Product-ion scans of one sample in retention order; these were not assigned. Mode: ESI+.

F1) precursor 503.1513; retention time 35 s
470.997 130
454.977 82
378.031 115
375.965 82
323.080 127
322.078 801
312.056 85
305.970 85
304.076 265
258.060 165
251.018 85
240.052 85
216.026 97
194.050 127
184.070 153
182.081 999
173.985 133
165.056 416
148.062 174
136.078 610
130.050 82
123.047 230

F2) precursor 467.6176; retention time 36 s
394.001 376
355.074 266
322.077 642
307.092 215
304.070 202
286.054 146
276.071 220
265.031 158
258.063 260
243.040 94
240.050 123
231.043 999
227.993 105
212.055 478
194.041 177
185.041 123
179.044 143
177.033 186
148.061 125
131.043 95
130.049 131
84.045 94

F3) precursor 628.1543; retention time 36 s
615.175 103
614.159 157
613.159 584
427.006 77
355.072 90
327.081 127
323.079 86
322.078 999
308.085 99
307.090 119
305.099 409
304.067 136
276.074 115
258.063 122
240.052 87
231.041 143
212.056 89
194.050 87
177.030 137
158.046 137
148.063 418
130.049 196

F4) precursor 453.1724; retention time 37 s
386.855 54
323.077 133
322.077 810
304.066 208
303.009 47
286.056 193
276.075 200
266.969 39
258.057 91
245.083 123
240.052 227
230.067 38
222.037 97
212.053 109
194.045 156
176.036 57
174.036 45
149.060 38
132.102 999
113.033 43
86.097 163
84.044 83

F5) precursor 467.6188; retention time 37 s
409.089 146
394.008 338
355.073 463
323.080 318
322.077 999
307.082 428
304.068 255
286.056 280
276.065 158
258.061 238
246.007 138
235.020 160
232.050 122
231.046 681
212.057 363
194.046 210
185.040 181
179.048 175
177.035 436
156.039 135
130.050 211
84.047 180

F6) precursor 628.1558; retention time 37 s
613.160 511
538.131 210
484.124 179
355.071 468
327.079 235
322.078 999
306.098 133
305.096 963
304.062 181
259.066 130
258.059 253
240.048 140
235.018 146
231.043 238
212.056 189
194.043 399
178.036 169
177.033 171
158.045 309
148.060 960
131.050 156
130.051 330

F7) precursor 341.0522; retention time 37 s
341.053 999
323.080 200
322.082 560
305.067 141
304.067 454
287.057 244
286.055 157
276.069 560
258.070 219
240.048 147
223.044 213
222.039 207
215.015 363
212.058 351
194.046 366
176.035 197
170.044 229
166.056 132
148.064 210
140.003 191
130.052 185
84.047 185

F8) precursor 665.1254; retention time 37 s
649.078 30
569.085 23
542.068 46
507.071 26
428.042 24
361.056 35
348.066 42
346.060 31
346.008 37
345.059 105
344.061 999
342.046 25
334.055 33
323.084 29
322.071 60
215.016 38
204.020 39
194.045 30
182.067 26
170.040 53
142.023 28
136.062 120

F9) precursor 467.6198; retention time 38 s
409.089 116
394.006 174
355.071 191
323.081 113
322.077 999
308.090 198
307.085 268
304.067 508
286.055 177
276.074 271
258.060 269
240.049 177
235.018 106
231.043 686
222.041 97
212.056 254
194.043 216
179.050 153
177.033 188
156.030 119
130.051 297
84.044 178

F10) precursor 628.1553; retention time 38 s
615.151 102
614.162 188
613.158 758
538.127 108
409.087 90
327.078 138
323.082 210
322.079 999
306.099 104
305.099 764
304.068 218
276.073 203
258.062 114
240.051 201
235.022 136
231.042 129
212.057 329
194.046 198
177.033 126
174.041 121
148.062 459
130.050 157

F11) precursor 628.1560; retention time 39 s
614.157 155
613.154 492
538.123 89
485.118 89
356.078 87
328.084 91
327.084 312
322.079 999
307.087 129
306.104 205
305.095 288
304.065 165
276.069 252
258.062 159
231.040 215
212.058 181
209.006 115
194.046 177
177.031 87
148.062 427
147.997 87
130.051 213

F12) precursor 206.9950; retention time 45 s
206.995 999
189.000 152
188.027 108
178.990 166
164.988 186
158.979 201
146.976 108
134.995 54
133.958 54
132.961 132
132.066 122
113.950 137
112.030 152
98.977 113

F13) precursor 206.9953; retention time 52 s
206.995 999
196.024 95
194.991 186
189.032 141
189.007 136
184.988 132
184.966 95
182.031 100
181.033 136
180.987 100
179.016 118
178.991 164
178.961 86
176.987 200
175.072 118
164.984 436
150.968 127
147.062 141
134.977 268
132.959 300
116.966 100
92.948 118

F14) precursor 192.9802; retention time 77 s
192.978 999
183.001 73
177.009 86
174.965 254
171.986 130
168.970 133
166.027 67
164.988 250
161.043 95
157.959 89
156.964 95
151.960 86
150.970 374
150.930 70
149.960 70
147.025 76
135.046 117
133.062 79
132.962 419
131.955 89
126.969 95
126.938 82

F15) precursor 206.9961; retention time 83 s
206.998 999
197.013 126
193.993 88
189.981 141
182.983 103
178.995 137
177.984 95
176.988 191
174.976 126
165.005 187
164.981 187
164.032 103
163.976 103
161.958 99
146.974 240
144.959 84
132.960 191
131.002 118
118.942 114
116.964 156
98.978 130
84.961 141

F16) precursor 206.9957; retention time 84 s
201.937 329
196.976 763
196.018 368
189.097 565
181.000 855
179.992 368
178.965 329
170.018 329
164.987 999
160.950 329
158.972 394
149.007 473
146.997 316
146.973 513
145.960 329
144.983 394
143.001 368
132.961 500
125.987 329
123.968 342
116.990 329
102.951 316

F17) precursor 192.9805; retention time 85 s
192.980 999
183.022 166
177.044 77
174.968 264
171.991 122
170.062 113
168.984 240
164.984 216
152.957 71
150.966 661
150.933 95
148.988 181
146.012 77
144.960 95
135.044 181
134.975 95
132.958 558
128.986 92
122.976 95
120.078 104
116.991 80
116.964 107

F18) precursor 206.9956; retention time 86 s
206.995 999
189.003 90
183.993 74
182.981 59
176.982 110
174.987 54
165.976 74
164.983 352
158.972 159
153.050 54
151.947 56
150.971 80
148.973 49
132.964 98
129.001 64
116.962 72
102.947 56

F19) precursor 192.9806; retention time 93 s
192.979 999
189.995 90
186.956 123
175.097 119
174.980 97
171.952 65
169.997 170
165.055 79
164.988 234
157.017 94
153.981 79
150.964 65
148.978 123
146.975 155
146.931 123
146.030 97
140.990 87
136.119 90
135.042 332
132.951 270
122.031 69
116.967 108

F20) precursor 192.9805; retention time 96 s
175.977 194
174.972 214
172.029 347
170.968 408
168.055 418
164.988 296
161.058 255
155.958 285
153.981 224
150.966 265
148.987 234
147.971 285
146.998 153
146.006 143
135.046 265
132.957 999

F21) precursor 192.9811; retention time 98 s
192.985 999
174.970 237
171.989 162
165.994 412
164.985 774
164.029 362
163.966 262
153.982 362
151.073 250
146.997 225
135.047 937
133.064 487
132.958 549

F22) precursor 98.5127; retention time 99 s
96.009 999
87.006 711
86.008 368
77.999 147

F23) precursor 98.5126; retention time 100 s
96.005 524
90.946 835
87.007 999
86.008 524
78.001 475

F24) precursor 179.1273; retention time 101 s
179.127 852
158.007 104
156.859 108
154.967 73
154.904 66
128.947 139
120.054 42
119.049 999
118.967 50
107.008 81
98.977 224
91.053 193

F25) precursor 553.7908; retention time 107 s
553.788 999
552.267 290
543.252 151
540.478 134
527.503 243
519.513 151
501.226 168
493.495 134
488.078 130
470.235 139
437.180 151
433.970 193
409.127 147
390.683 143
382.706 311
343.166 160
335.978 130
326.092 172
247.930 130
215.147 206
173.080 126
144.063 164

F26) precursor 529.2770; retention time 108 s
527.288 199
525.026 402
524.520 605
521.217 178
459.191 182
413.724 203
398.068 279
361.148 199
297.167 174
235.090 292
222.042 203
217.084 377
187.148 182
183.152 220
181.133 199
155.082 250
130.102 178
130.056 262
129.102 432
106.052 999
102.055 402
84.083 322

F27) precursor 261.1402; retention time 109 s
255.039 149
244.121 479
243.135 165
240.269 206
220.972 129
220.018 170
198.114 525
195.014 299
187.882 165
185.994 124
182.046 144
177.006 417
173.049 149
161.001 124
158.998 185
142.053 160
134.997 273
132.102 999
130.047 129
91.051 366
86.097 376
84.045 531

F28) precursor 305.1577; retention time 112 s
305.156 999
287.129 60
284.088 74
265.056 76
260.055 83
247.972 97
245.152 58
245.045 74
235.008 67
227.020 79
226.961 76
222.991 60
197.085 88
196.081 62
194.079 92
193.075 67
136.068 76
131.050 60
117.051 65
113.053 123
86.099 72
81.069 65

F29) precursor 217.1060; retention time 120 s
217.106 999
192.999 92
192.973 329
191.997 162
187.897 58
187.075 158
183.105 79
181.125 117
177.009 212
176.976 92
174.965 121
173.987 500
170.960 92
155.973 196
151.939 58
150.968 166
143.039 125
132.958 279
116.985 100
114.952 137
111.992 187

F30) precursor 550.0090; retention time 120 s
538.509 329
538.435 110
527.493 209
526.998 999
526.497 226
526.404 166
526.004 229
509.304 120
507.749 106
478.045 126
470.990 149
447.164 183
417.498 136
368.214 120
254.958 129
247.938 309
215.138 103
207.136 106
199.055 123
155.971 106
115.961 428
76.935 120

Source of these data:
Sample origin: Mus musculus
MS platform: maXis
Health: autism spectrum disorder model
Data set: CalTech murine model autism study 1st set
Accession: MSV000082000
